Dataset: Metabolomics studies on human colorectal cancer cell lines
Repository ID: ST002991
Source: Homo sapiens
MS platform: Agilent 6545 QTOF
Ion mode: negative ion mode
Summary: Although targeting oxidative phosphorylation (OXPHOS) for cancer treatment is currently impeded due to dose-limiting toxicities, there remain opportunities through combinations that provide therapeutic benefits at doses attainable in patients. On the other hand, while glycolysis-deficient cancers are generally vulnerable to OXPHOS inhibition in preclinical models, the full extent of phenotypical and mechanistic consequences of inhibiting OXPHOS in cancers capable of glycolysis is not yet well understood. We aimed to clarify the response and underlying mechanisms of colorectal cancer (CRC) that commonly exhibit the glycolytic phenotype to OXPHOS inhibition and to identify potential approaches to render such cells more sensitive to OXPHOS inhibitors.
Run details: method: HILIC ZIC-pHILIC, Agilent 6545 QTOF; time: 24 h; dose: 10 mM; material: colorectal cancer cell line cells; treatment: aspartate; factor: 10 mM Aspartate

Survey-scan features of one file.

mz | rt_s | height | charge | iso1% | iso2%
292.911 | 1726 | 6.0e4 | - | - | -
310.903 | 1726 | 5.3e4 | - | - | -
115.921 | 1726 | 1.3e4 | - | - | -
311.902 | 1726 | 1.1e4 | - | - | -
312.901 | 1726 | 1.0e4 | - | - | -
137.940 | 1727 | 1.1e4 | - | - | -
126.905 | 1728 | 2.9e4 | - | - | -
135.945 | 1728 | 2.6e4 | - | - | -
96.960 | 1728 | 2.6e4 | - | - | -
126.919 | 1728 | 1.5e4 | - | - | -
135.959 | 1728 | 1.3e4 | - | - | -
471.941 | 1734 | 6.6e4 | 1 | 5 | -
471.964 | 1734 | 3.3e4 | - | - | -
526.042 | 1741 | 3.9e4 | 1 | 30 | 17
352.078 | 1742 | 2.8e5 | 1 | 21 | 6
325.204 | 1742 | 1.3e4 | - | - | -
397.061 | 1742 | 1.2e4 | - | - | -
353.100 | 1742 | 3.0e4 | - | - | -
339.199 | 1742 | 1.7e4 | 1 | 23 | -
417.095 | 1745 | 1.2e4 | - | - | -
435.106 | 1749 | 2.9e4 | - | - | -
417.096 | 1753 | 1.5e4 | - | - | -
164.035 | 1754 | 1.3e4 | - | - | -
435.106 | 1759 | 2.9e4 | - | - | -
498.977 | 1759 | 1.0e4 | - | - | -
248.975 | 1763 | 1.3e7 | - | - | -
249.995 | 1765 | 2.4e5 | - | - | -
249.976 | 1765 | 4.2e5 | - | - | -
471.964 | 1770 | 2.8e4 | - | - | -
435.106 | 1771 | 3.3e4 | - | - | -
498.953 | 1772 | 2.4e4 | - | - | -
471.965 | 1786 | 1.5e4 | - | - | -
417.096 | 1793 | 1.9e4 | - | - | -
544.966 | 1794 | 1.1e4 | - | - | -
435.107 | 1797 | 2.3e4 | - | - | -
435.106 | 1811 | 2.2e4 | 1 | 27 | -
188.035 | 1818 | 3.0e4 | 1 | 15 | -
180.989 | 1818 | 2.7e4 | - | - | -
288.975 | 1818 | 2.4e4 | - | - | -
144.045 | 1818 | 2.2e4 | - | - | -
388.969 | 1818 | 2.0e4 | - | - | -
488.963 | 1818 | 1.9e4 | - | - | -
130.992 | 1818 | 1.9e4 | - | - | -
438.967 | 1818 | 1.7e4 | - | - | -
244.985 | 1818 | 1.5e4 | - | - | -
188.052 | 1818 | 1.4e4 | - | - | -
181.006 | 1818 | 1.3e4 | - | - | -
194.906 | 1818 | 1.3e4 | - | - | -
588.957 | 1818 | 1.3e4 | - | - | -
223.170 | 1818 | 1.3e4 | 1 | 17 | -
288.995 | 1818 | 1.2e4 | - | - | -
194.988 | 1818 | 1.1e4 | - | - | -
238.978 | 1818 | 1.1e4 | - | - | -
255.233 | 1818 | 1.1e4 | 1 | 24 | -
144.060 | 1818 | 1.0e4 | - | - | -
230.986 | 1819 | 6.0e4 | - | - | -
280.983 | 1819 | 5.9e4 | 1 | 6 | -
344.978 | 1819 | 4.3e4 | 1 | 8 | -
281.003 | 1819 | 2.9e4 | - | - | -
231.005 | 1819 | 2.8e4 | - | - | -
538.960 | 1819 | 2.2e4 | 1 | 11 | -
338.972 | 1819 | 2.1e4 | - | - | -
344.999 | 1819 | 2.0e4 | - | - | -
294.982 | 1819 | 1.8e4 | - | - | -
338.993 | 1819 | 1.2e4 | - | - | -
638.953 | 1819 | 1.1e4 | - | - | -
394.976 | 1820 | 3.1e4 | 1 | 10 | -
330.980 | 1820 | 2.5e4 | 1 | 8 | -
337.905 | 1820 | 2.5e4 | - | - | -
444.973 | 1820 | 1.9e4 | 1 | 12 | -
394.997 | 1820 | 1.6e4 | - | - | -
471.965 | 1820 | 1.5e4 | - | - | -
76.981 | 1820 | 1.3e4 | - | - | -
494.970 | 1820 | 1.2e4 | 1 | 15 | -
115.921 | 1820 | 1.1e4 | - | - | -
380.976 | 1820 | 1.1e4 | - | - | -
560.874 | 1820 | 1.1e4 | - | - | -
94.981 | 1820 | 1.4e5 | - | - | -
94.993 | 1820 | 7.0e4 | - | - | -
311.168 | 1820 | 3.1e4 | 1 | 22 | 7
336.898 | 1820 | 3.1e4 | - | - | -
325.184 | 1820 | 3.0e4 | 1 | 25 | 11
126.905 | 1820 | 2.7e4 | - | - | -
76.970 | 1820 | 2.4e4 | - | - | -
440.873 | 1820 | 1.7e4 | 1 | 31 | 19
311.188 | 1820 | 1.7e4 | 1 | 20 | -
336.920 | 1820 | 1.5e4 | - | - | -
297.153 | 1820 | 1.3e4 | 1 | 21 | -
172.958 | 1820 | 1.2e4 | - | - | -
434.100 | 1820 | 1.2e4 | - | - | -
234.023 | 1820 | 1.2e4 | 1 | 16 | -
252.014 | 1821 | 6.9e4 | 1 | 25 | -
252.034 | 1821 | 3.7e4 | - | - | -
252.998 | 1821 | 1.7e4 | 1 | 15 | -
325.205 | 1821 | 1.5e4 | - | - | -
126.919 | 1821 | 1.5e4 | - | - | -
396.865 | 1821 | 1.1e4 | 1 | 25 | 22
435.084 | 1822 | 6.5e4 | 1 | 25 | 6
417.074 | 1822 | 4.3e4 | - | - | -
190.014 | 1822 | 1.3e4 | - | - | -
